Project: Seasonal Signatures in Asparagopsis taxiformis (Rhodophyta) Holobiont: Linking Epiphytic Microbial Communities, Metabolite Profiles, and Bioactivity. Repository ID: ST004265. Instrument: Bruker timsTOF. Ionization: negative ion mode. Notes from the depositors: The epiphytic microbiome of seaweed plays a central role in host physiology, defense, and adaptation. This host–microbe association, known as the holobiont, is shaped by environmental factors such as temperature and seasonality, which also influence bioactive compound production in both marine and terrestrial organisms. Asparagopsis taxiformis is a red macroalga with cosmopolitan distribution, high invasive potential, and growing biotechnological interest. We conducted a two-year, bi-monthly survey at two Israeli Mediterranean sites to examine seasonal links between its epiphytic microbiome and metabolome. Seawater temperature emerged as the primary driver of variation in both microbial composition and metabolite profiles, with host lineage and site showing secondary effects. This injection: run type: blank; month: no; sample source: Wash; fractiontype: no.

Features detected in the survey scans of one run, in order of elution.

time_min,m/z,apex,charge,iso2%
10.61,154.9476,3.4e3,-,-
10.61,339.3272,1.6e3,-,-
10.63,172.9580,3.7e3,-,-
10.65,525.2108,1.8e3,-,-
10.66,134.9732,2.9e3,-,-
10.66,411.2582,1.8e3,-,-
10.70,236.9164,1.8e3,-,-
10.75,156.9551,2.0e3,-,-
10.80,134.8949,2.2e3,-,-
10.82,246.8988,4.0e3,-,-
10.84,255.2336,8.3e4,1,-
10.86,352.8634,3.9e3,-,-
10.86,180.9264,2.0e3,-,-
10.88,286.8910,3.3e3,-,-
10.91,475.1791,2.1e3,-,-
10.91,244.8751,2.0e3,-,-
10.93,392.8573,2.9e3,-,-
10.96,118.9519,3.9e3,-,-
10.98,117.9287,4.2e3,-,-
11.00,116.9286,3.3e4,-,-
11.00,310.8782,5.4e3,-,-
11.00,204.9135,4.4e3,-,-
11.03,145.9711,1.8e3,-,-
11.05,228.9321,2.6e4,-,-
11.05,612.7975,1.1e4,1,-
11.05,718.7619,4.1e3,-,-
11.05,281.2489,3.4e3,-,-
11.05,114.9343,2.1e3,-,-
11.05,734.7362,1.8e3,-,-
11.05,474.8479,1.8e3,-,-
11.05,381.8721,1.7e3,-,-
11.05,331.8945,1.6e3,-,-
11.07,206.9502,1.6e4,-,-
11.07,579.8121,4.8e3,-,-
11.07,244.9062,4.0e3,-,-
11.07,434.8543,3.8e3,-,-
11.07,640.7812,3.3e3,-,-
11.07,620.7853,2.9e3,-,-
11.07,738.7590,1.9e3,-,-
11.07,652.7891,1.7e3,-,-
11.07,328.8882,1.6e3,-,-
11.07,596.7856,1.6e3,-,-
11.09,334.8967,3.4e4,-,-
11.09,376.9072,3.8e3,-,-
11.09,559.8162,3.6e3,-,-
11.11,417.8604,3.9e3,-,-
11.11,685.7765,2.6e3,-,-
11.11,673.7668,2.5e3,-,-
11.11,693.7638,1.9e3,-,-
11.11,771.7433,1.6e3,-,-
11.12,824.7252,5.3e3,-,-
11.12,456.8349,5.2e3,-,-
11.12,546.8255,5.0e3,-,-
11.12,375.8704,4.8e3,-,-
11.12,632.7942,4.6e3,-,-
11.12,665.7798,3.5e3,-,-
11.12,416.8995,3.1e3,-,-
11.12,587.7991,2.8e3,-,-
11.12,160.9496,2.6e3,-,-
11.12,840.6997,2.0e3,-,-
11.12,726.7488,2.0e3,-,-
11.12,662.7696,1.8e3,-,-
11.12,178.9632,1.7e3,-,-
11.14,100.9858,1.6e4,-,-
11.14,440.8608,1.6e4,-,-
11.14,312.9147,1.3e4,-,-
11.14,367.8831,1.1e4,1,-
11.14,506.8327,1.1e4,-,-
11.14,522.8065,3.4e3,-,-
11.14,580.8131,2.1e3,-,-
11.14,746.7447,1.8e3,-,-
11.14,540.8191,1.7e3,-,-
11.14,641.7789,1.6e3,-,-
11.16,400.8685,4.2e4,1,4
11.16,347.8869,1.2e4,1,-
11.16,350.8706,6.3e3,-,-
11.16,562.8001,2.5e3,-,-
11.16,373.8856,2.4e3,-,-
11.16,482.8718,2.0e3,-,-
11.18,194.9061,8.8e3,-,-
11.18,408.8560,4.6e3,-,-
11.18,556.8012,2.2e3,-,-
11.18,930.6898,2.1e3,-,-
11.18,567.8025,1.7e3,-,-
11.18,523.8215,1.6e3,-,-
11.19,628.7716,3.0e3,-,-
11.19,335.9002,1.8e3,-,-
11.19,116.9599,1.6e3,-,-
11.21,294.9043,2.7e4,1,-
11.21,397.8605,1.9e3,-,-
11.23,416.8424,7.2e3,-,-
11.23,355.8739,3.0e3,-,-
11.23,166.9576,3.0e3,-,-
11.23,246.9429,2.5e3,-,-
11.24,384.8765,3.9e3,-,-
11.24,195.9061,2.0e3,-,-
11.26,188.9396,3.9e4,-,-
11.26,144.9756,2.1e4,-,-
11.26,310.9354,2.9e3,-,-
11.26,470.8402,2.3e3,-,-
